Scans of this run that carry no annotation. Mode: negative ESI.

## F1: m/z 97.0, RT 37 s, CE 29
**main peaks (> 25 %)** 96.7
**other peaks (≤ 25 %)** 52.7

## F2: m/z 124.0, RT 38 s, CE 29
**main peaks (> 25 %)** 123.8,79.7,61.8

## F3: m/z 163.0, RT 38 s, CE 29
**main peaks (> 25 %)** 162.8,117.9,61.7
**other peaks (≤ 25 %)** 118.9

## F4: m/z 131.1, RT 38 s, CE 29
**main peaks (> 25 %)** 130.8
**other peaks (≤ 25 %)** 113.9,112.8,61.8

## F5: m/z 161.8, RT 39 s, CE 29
**main peaks (> 25 %)** 117.8,116.8,61.8

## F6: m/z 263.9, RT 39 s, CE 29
**main peaks (> 25 %)** 162.7
**other peaks (≤ 25 %)** 218.7

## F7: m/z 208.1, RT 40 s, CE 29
**main peaks (> 25 %)** 61.7

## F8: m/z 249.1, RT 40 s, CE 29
**main peaks (> 25 %)** 144.9
**other peaks (≤ 25 %)** 230.8,230.1,216.2,205.0,187.2,186.0,185.1,172.0,147.2,146.6,145.8,112.0

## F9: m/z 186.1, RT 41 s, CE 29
**main peaks (> 25 %)** 167.9,166.8,165.8,147.9,146.9,123.8,91.9
**other peaks (≤ 25 %)** 156.1,155.0,154.0,149.0,145.9,135.9,134.9,124.9,122.8,121.9,117.0,115.9,115.0,110.8,103.9,93.9,92.9,90.9,89.9,88.8,72.8

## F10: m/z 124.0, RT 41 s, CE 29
**main peaks (> 25 %)** 79.6,61.7
**other peaks (≤ 25 %)** 123.7,104.7

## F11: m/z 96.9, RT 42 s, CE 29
**main peaks (> 25 %)** 96.6
**other peaks (≤ 25 %)** 78.9,52.8

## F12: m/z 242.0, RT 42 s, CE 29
**main peaks (> 25 %)** 242.0,223.9,223.0,210.9,196.9,156.8
**other peaks (≤ 25 %)** 225.0,216.9,215.9,215.0,214.3,212.9,198.9,198.0,195.1,192.9,184.9,183.6,182.6,180.0,179.0,172.0,159.0,158.0,145.9,144.8,130.9,78.8

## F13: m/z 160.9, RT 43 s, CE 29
**main peaks (> 25 %)** 116.6

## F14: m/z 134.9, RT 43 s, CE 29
**main peaks (> 25 %)** 134.9,90.8
**other peaks (≤ 25 %)** 116.9,115.8,88.8,74.7

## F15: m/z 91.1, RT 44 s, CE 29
**main peaks (> 25 %)** 90.7
**other peaks (≤ 25 %)** 88.8,70.8

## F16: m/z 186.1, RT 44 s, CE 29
**main peaks (> 25 %)** 167.9,167.0
**other peaks (≤ 25 %)** 168.9,165.8,155.1,149.0,147.8,147.0,146.1,141.1,124.9,123.9,122.9,121.8,116.9,115.9,100.8,92.9,91.9,90.8

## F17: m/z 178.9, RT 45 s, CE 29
**main peaks (> 25 %)** 161.0,142.8,134.7
**other peaks (≤ 25 %)** 160.3,148.9,131.0,118.7,112.9,106.8,88.9

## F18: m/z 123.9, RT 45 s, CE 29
**main peaks (> 25 %)** 123.7,79.6,61.7

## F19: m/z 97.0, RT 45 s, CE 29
**main peaks (> 25 %)** 96.8
**other peaks (≤ 25 %)** 52.8

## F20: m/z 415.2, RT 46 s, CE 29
**main peaks (> 25 %)** 397.1,305.1,287.1,262.9,253.0,235.1,178.8,160.8,142.8
**other peaks (≤ 25 %)** 414.9,398.1,395.9,388.9,370.8,369.9,351.9,324.3,323.2,280.9,244.7,236.0,233.1,221.0,184.9,179.9,148.8,130.9,124.9

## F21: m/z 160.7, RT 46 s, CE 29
**main peaks (> 25 %)** 116.9

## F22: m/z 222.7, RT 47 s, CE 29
**main peaks (> 25 %)** 178.8,160.0,121.8
**other peaks (≤ 25 %)** 223.0,209.1,204.9,198.8,195.0,185.9,178.1,176.9,166.9,160.9,159.3,140.8

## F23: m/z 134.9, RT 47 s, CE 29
**main peaks (> 25 %)** 134.7,90.9
**other peaks (≤ 25 %)** 116.7,115.8,102.7,90.2,88.7,74.8

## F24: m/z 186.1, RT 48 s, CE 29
**main peaks (> 25 %)** 167.9,166.8
**other peaks (≤ 25 %)** 168.9,165.9,148.9,147.9,146.9,146.1,140.9,124.8,123.9,123.1,122.0,116.8,115.8,92.8,91.9,90.7

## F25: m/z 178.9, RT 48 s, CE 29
**main peaks (> 25 %)** 134.7
**other peaks (≤ 25 %)** 161.0,142.9,118.9,88.7

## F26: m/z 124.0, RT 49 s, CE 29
**main peaks (> 25 %)** 123.7,79.7,61.7
**other peaks (≤ 25 %)** 79.0

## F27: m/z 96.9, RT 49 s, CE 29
**main peaks (> 25 %)** 96.6
**other peaks (≤ 25 %)** 52.7

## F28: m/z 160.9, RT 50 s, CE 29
**main peaks (> 25 %)** 116.6

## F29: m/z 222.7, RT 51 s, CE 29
**main peaks (> 25 %)** 178.6
**other peaks (≤ 25 %)** 222.9,209.0,204.8,200.0,121.9

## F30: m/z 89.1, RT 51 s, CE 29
**main peaks (> 25 %)** 88.8
**other peaks (≤ 25 %)** 75.9,74.9,71.0

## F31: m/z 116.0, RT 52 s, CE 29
**main peaks (> 25 %)** 115.8
**other peaks (≤ 25 %)** 70.9

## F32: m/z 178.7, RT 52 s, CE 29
**main peaks (> 25 %)** 134.8
**other peaks (≤ 25 %)** 160.9,142.9,118.9

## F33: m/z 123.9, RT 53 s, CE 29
**main peaks (> 25 %)** 123.8,79.8,61.8
**other peaks (≤ 25 %)** 79.1

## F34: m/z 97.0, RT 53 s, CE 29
**main peaks (> 25 %)** 96.6
**other peaks (≤ 25 %)** 52.8

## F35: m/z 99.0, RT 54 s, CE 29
**main peaks (> 25 %)** 98.8
**other peaks (≤ 25 %)** 54.8

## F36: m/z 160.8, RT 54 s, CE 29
**main peaks (> 25 %)** 116.7

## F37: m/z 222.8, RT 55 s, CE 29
**main peaks (> 25 %)** 178.7
**other peaks (≤ 25 %)** 222.8,208.9,204.9

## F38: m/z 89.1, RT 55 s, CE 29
**main peaks (> 25 %)** 88.7
**other peaks (≤ 25 %)** 58.9

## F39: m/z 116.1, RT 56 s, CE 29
**main peaks (> 25 %)** 115.9
**other peaks (≤ 25 %)** 96.9

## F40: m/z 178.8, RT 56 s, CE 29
**main peaks (> 25 %)** 134.8
**other peaks (≤ 25 %)** 160.8,142.8,88.8

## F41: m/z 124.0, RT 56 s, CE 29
**main peaks (> 25 %)** 79.6,61.7
**other peaks (≤ 25 %)** 123.7

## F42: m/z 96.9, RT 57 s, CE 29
**main peaks (> 25 %)** 96.7
**other peaks (≤ 25 %)** 52.8

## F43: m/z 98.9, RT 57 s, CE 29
**main peaks (> 25 %)** 98.7
**other peaks (≤ 25 %)** 54.7

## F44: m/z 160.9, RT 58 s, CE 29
**main peaks (> 25 %)** 116.7
**other peaks (≤ 25 %)** 132.9,100.9

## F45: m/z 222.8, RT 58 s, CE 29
**main peaks (> 25 %)** 178.7
**other peaks (≤ 25 %)** 222.8,204.9,199.9

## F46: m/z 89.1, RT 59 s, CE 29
**main peaks (> 25 %)** 88.7
**other peaks (≤ 25 %)** 88.0

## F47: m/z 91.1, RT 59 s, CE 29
**main peaks (> 25 %)** 90.8
**other peaks (≤ 25 %)** 76.9,70.9

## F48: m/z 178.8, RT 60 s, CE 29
**main peaks (> 25 %)** 134.8
**other peaks (≤ 25 %)** 160.9,142.9

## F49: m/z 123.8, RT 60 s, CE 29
**main peaks (> 25 %)** 79.6,61.6
**other peaks (≤ 25 %)** 123.7,104.7,78.9

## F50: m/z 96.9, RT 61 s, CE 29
**main peaks (> 25 %)** 96.6
**other peaks (≤ 25 %)** 52.7

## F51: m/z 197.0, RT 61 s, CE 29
**main peaks (> 25 %)** 152.9,152.0
**other peaks (≤ 25 %)** 107.7,96.7,95.9,79.7

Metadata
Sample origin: Nicotiana tabacum
Method: LC-MS negative ion mode, Thermo LTQ
Strain: White Burley
Material: leaf
Study: M-CMV infected Nicotiana tabacum
